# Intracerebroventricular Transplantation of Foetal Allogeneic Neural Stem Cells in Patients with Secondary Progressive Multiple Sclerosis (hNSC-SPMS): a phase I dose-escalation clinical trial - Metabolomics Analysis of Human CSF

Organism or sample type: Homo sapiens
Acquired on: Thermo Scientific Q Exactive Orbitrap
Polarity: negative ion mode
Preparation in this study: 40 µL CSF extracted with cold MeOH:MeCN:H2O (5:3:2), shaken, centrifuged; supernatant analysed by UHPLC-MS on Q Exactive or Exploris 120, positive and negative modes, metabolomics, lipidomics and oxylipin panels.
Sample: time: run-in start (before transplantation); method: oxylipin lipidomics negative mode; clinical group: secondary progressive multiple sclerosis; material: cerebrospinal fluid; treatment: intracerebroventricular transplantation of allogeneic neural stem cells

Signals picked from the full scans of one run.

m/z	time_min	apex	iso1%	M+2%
165.019	1.21	2.1e4	-	-
274.132	1.21	2.1e4	-	-
154.995	1.21	2.0e4	-	-
226.007	1.21	2.7e4	-	-
286.970	1.21	2.6e4	-	-
227.004	1.21	2.2e4	-	-
176.998	1.21	2.1e4	-	-
225.007	1.22	2.1e5	-	-
283.265	1.22	1.9e4	-	-
197.043	1.23	4.7e4	-	-
261.914	1.23	3.9e4	-	-
175.087	1.23	2.4e4	-	-
285.066	1.23	2.2e4	-	-
125.899	1.23	2.2e4	-	-
241.070	1.23	2.1e4	-	-
257.176	1.23	2.1e4	-	-
213.113	1.23	2.0e4	-	-
246.125	1.23	2.0e4	-	-
187.014	1.24	2.7e4	-	-
645.131	1.24	2.2e4	-	-
587.979	1.25	2.9e4	-	-
146.938	1.26	1.5e5	-	-
242.943	1.26	6.2e4	-	-
183.113	1.26	5.8e4	-	-
339.920	1.26	4.0e4	-	-
126.880	1.26	2.2e4	-	-
207.125	1.26	2.1e4	-	-
239.140	1.26	2.1e4	-	-
327.923	1.26	2.1e4	-	-
595.122	1.26	1.9e4	-	-
254.917	1.26	1.9e4	-	-
152.978	1.27	6.0e4	-	-
179.071	1.27	2.1e4	-	-
222.125	1.27	5.1e4	-	-
328.904	1.27	2.9e4	-	-
123.945	1.28	2.5e4	-	-
170.082	1.28	2.4e4	-	-
237.136	1.28	1.9e4	-	-
150.982	1.28	3.8e4	-	-
286.970	1.28	2.1e4	-	-
